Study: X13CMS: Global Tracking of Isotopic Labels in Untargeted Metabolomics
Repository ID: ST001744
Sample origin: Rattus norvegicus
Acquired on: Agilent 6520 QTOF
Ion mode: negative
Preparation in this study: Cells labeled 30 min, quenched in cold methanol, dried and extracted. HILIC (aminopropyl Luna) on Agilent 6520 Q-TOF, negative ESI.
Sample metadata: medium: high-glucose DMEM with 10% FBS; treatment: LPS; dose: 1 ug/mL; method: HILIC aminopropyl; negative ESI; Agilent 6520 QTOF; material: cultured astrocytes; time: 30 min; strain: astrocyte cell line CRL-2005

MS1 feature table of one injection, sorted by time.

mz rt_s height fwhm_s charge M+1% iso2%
288.075 1150 6.2e3 29 - - -
668.013 1150 2.4e3 11 - - -
325.123 1151 6.8e3 19 - - -
646.932 1151 2.6e3 15 - - -
730.916 1151 2.2e3 12 - - -
357.131 1152 6.2e3 19 - - -
555.072 1152 5.5e3 70 - - -
613.029 1152 3.8e3 58 - - -
450.103 1152 3.3e3 39 - - -
486.976 1152 3.1e3 8 - - -
648.937 1152 2.9e3 68 - - -
351.881 1152 2.9e3 45 - - -
672.973 1152 2.6e3 22 - - -
63.963 1152 2.5e3 31 - - -
261.053 1153 7.9e3 183 - - -
208.934 1153 2.3e3 8 - - -
461.985 1154 3.4e3 77 - - -
519.939 1154 3.3e3 49 - - -
382.035 1154 2.9e3 35 - - -
291.925 1154 2.9e3 50 - - -
300.039 1154 2.7e3 18 - - -
570.074 1154 2.4e3 23 - - -
488.079 1154 2.4e3 33 - - -
473.070 1155 8.4e3 71 1 21 -
248.042 1155 2.9e3 87 - - -
344.059 1156 4.2e3 46 - - -
300.035 1156 2.8e3 22 - - -
331.049 1156 2.7e3 65 - - -
635.852 1156 2.6e3 29 - - -
75.028 1156 2.4e3 46 - - -
130.957 1157 3.6e3 233 - - -
368.102 1157 3.5e3 52 - - -
216.039 1157 3.1e3 8 - - -
217.029 1158 1.1e4 170 - - -
263.047 1158 4.0e3 26 - - -
426.059 1158 3.0e3 30 - - -
154.027 1158 2.7e3 36 - - -
464.034 1158 2.7e3 31 - - -
637.072 1159 3.2e3 64 - - -
392.070 1159 2.5e3 58 - - -
208.932 1159 2.4e3 26 - - -
531.028 1159 6.2e3 68 - - -
670.984 1159 3.1e3 66 - - -
406.079 1159 2.9e3 32 - - -
404.015 1159 2.7e3 34 - - -
593.016 1159 2.6e3 13 - - -
836.757 1161 2.8e3 7 - - -
590.982 1162 3.2e3 77 - - -
646.939 1162 2.9e3 50 - - -
324.077 1162 2.8e3 34 - - -
577.894 1163 3.0e3 31 - - -
730.928 1164 2.3e3 25 - - -
724.791 1165 2.9e3 10 - - -
753.771 1165 2.8e3 26 - - -
285.095 1166 2.8e3 8 - - -
286.025 1167 2.3e3 55 - - -
726.665 1168 2.9e3 8 - - -
844.555 1168 2.5e3 8 - - -
622.891 1168 2.4e3 38 - - -
672.977 1169 2.3e3 8 - - -
900.530 1170 3.0e3 14 - - -
506.983 1171 5.9e3 73 - - -
533.024 1171 2.9e3 61 - - -
449.026 1172 9.6e3 71 - - -
588.984 1172 4.1e3 64 - - -
146.982 1173 8.1e3 173 - - -
834.829 1173 2.3e3 9 - - -
566.939 1174 3.7e3 76 - - -
624.895 1174 3.2e3 68 - - -
718.817 1174 2.8e3 8 - - -
964.458 1174 2.3e3 12 - - -
426.982 1175 5.9e3 71 - - -
148.980 1175 2.8e3 42 - - -
307.008 1175 2.5e3 9 - - -
400.935 1176 6.4e3 68 - - -
310.069 1176 3.3e3 67 - - -
518.855 1176 2.6e3 22 - - -
540.890 1177 2.7e3 70 - - -
600.851 1177 2.4e3 69 - - -
482.938 1178 5.0e3 66 - - -
508.982 1178 4.5e3 66 - - -
650.975 1178 2.6e3 22 - - -
119.042 1179 6.1e3 7 - - -
564.937 1179 3.6e3 68 - - -
518.850 1179 2.7e3 63 - - -
88.040 1180 9.1e3 69 - - -
389.008 1180 2.9e3 77 - - -
792.430 1180 2.3e3 8 - - -
484.941 1181 4.5e3 70 - - -
842.687 1181 2.9e3 10 - - -
930.566 1181 2.5e3 40 1 83 -
932.521 1181 2.4e3 34 - - -
848.532 1181 2.4e3 23 - - -
225.008 1181 2.2e3 27 - - -
344.980 1182 7.7e3 56 - - -
652.985 1182 2.8e3 45 - - -
749.788 1182 2.3e3 16 - - -
753.750 1182 2.3e3 9 - - -
672.977 1182 2.3e3 6 - - -
844.565 1183 3.5e3 23 - - -
